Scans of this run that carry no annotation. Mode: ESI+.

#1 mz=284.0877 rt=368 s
(60.079,5)
(69.072,14)
(72.082,5)
(83.086,36)
(93.060,7)
(96.081,31)
(108.080,12)
(114.087,16)
(138.124,19)
(162.118,36)
(162.211,3)
(164.132,16)
(165.148,25)
(166.164,10)
(187.156,22)
(191.141,28)
(203.250,3)
(204.173,100)
(206.171,7)
(206.203,5)

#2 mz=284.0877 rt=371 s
(58.067,14)
(58.084,6)
(60.082,14)
(72.084,39)
(79.057,49)
(95.075,13)
(96.086,6)
(114.092,100)
(121.087,31)
(121.124,6)
(122.096,33)
(122.153,7)
(162.121,24)
(206.196,16)
(224.194,52)
(280.345,4)

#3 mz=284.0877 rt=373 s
(41.038,34)
(96.080,35)
(114.092,100)
(122.094,13)
(134.091,6)
(150.130,21)
(150.178,3)
(164.122,15)
(191.163,18)
(202.173,27)
(202.233,5)
(204.173,44)
(204.252,4)
(205.189,17)
(206.194,32)
(206.228,13)

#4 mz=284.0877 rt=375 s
(69.069,33)
(70.064,14)
(73.065,10)
(73.100,2)
(85.067,15)
(93.057,12)
(96.085,37)
(105.068,8)
(108.093,18)
(108.137,3)
(114.093,100)
(115.095,14)
(149.114,7)
(204.174,7)
(206.195,16)
(206.764,3)
(219.193,6)
(219.238,2)
(221.845,3)

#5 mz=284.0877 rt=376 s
(41.038,12)
(44.013,14)
(60.085,35)
(96.077,17)
(113.109,6)
(114.093,100)
(134.096,13)
(150.123,9)
(204.178,59)
(205.171,6)
(206.189,24)

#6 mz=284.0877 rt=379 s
(41.035,5)
(45.059,4)
(54.039,10)
(54.072,3)
(71.082,21)
(72.078,23)
(79.060,20)
(96.087,23)
(114.093,100)
(205.094,5)
(206.190,59)
(220.204,15)

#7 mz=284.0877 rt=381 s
(69.069,46)
(70.075,33)
(70.104,9)
(97.100,60)
(114.089,54)
(117.069,22)
(119.997,9)
(204.176,58)
(206.192,100)

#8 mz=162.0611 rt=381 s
(43.017,89)
(43.069,5)
(58.068,100)
(146.095,65)

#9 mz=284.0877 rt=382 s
(57.074,17)
(60.083,28)
(69.071,44)
(77.040,35)
(86.099,30)
(91.057,26)
(91.122,4)
(113.114,13)
(114.093,100)
(114.875,12)
(116.867,3)
(162.130,26)
(177.157,15)
(177.197,4)
(204.173,28)
(206.192,71)
(228.154,12)

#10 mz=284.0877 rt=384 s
(43.052,41)
(55.054,33)
(79.058,32)
(79.099,5)
(81.074,15)
(96.080,77)
(96.126,8)
(97.071,15)
(114.097,100)
(114.141,16)
(178.170,33)
(178.223,8)
(204.174,15)
(206.194,16)
(228.031,13)

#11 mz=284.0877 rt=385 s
(42.034,55)
(42.055,15)
(59.036,49)
(68.050,71)
(69.070,20)
(73.027,20)
(79.059,15)
(96.084,58)
(96.118,11)
(114.095,100)
(204.173,53)
(204.209,15)

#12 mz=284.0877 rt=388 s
(68.053,4)
(69.073,22)
(79.048,6)
(113.935,4)
(114.094,100)
(115.067,3)
(119.088,22)
(119.123,5)
(121.087,8)
(121.136,3)
(141.977,2)
(204.953,3)
(220.207,7)

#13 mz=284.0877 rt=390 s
(44.013,19)
(44.054,5)
(58.067,81)
(60.080,57)
(69.071,58)
(95.088,17)
(96.081,96)
(97.085,16)
(101.975,5)
(114.094,100)
(115.854,12)
(171.110,17)

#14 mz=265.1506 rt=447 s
(42.032,14)
(42.046,5)
(44.923,6)
(109.103,11)
(122.071,100)
(122.130,5)
(123.892,6)
(200.880,42)

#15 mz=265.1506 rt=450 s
(42.033,29)
(42.060,8)
(58.066,32)
(81.047,19)
(81.072,7)
(122.073,100)
(144.045,38)
(144.156,5)
(209.268,4)

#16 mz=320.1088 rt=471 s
(45.034,100)
(91.055,20)
(109.104,24)
(168.025,4)
(214.893,4)

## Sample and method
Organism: Colostethus imbricolus
Instrument: 6520 Quadrupole Time-of-Flight LC/MS
This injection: material: skin (legs)
Title: Colostethus imbricolus - SBCN column
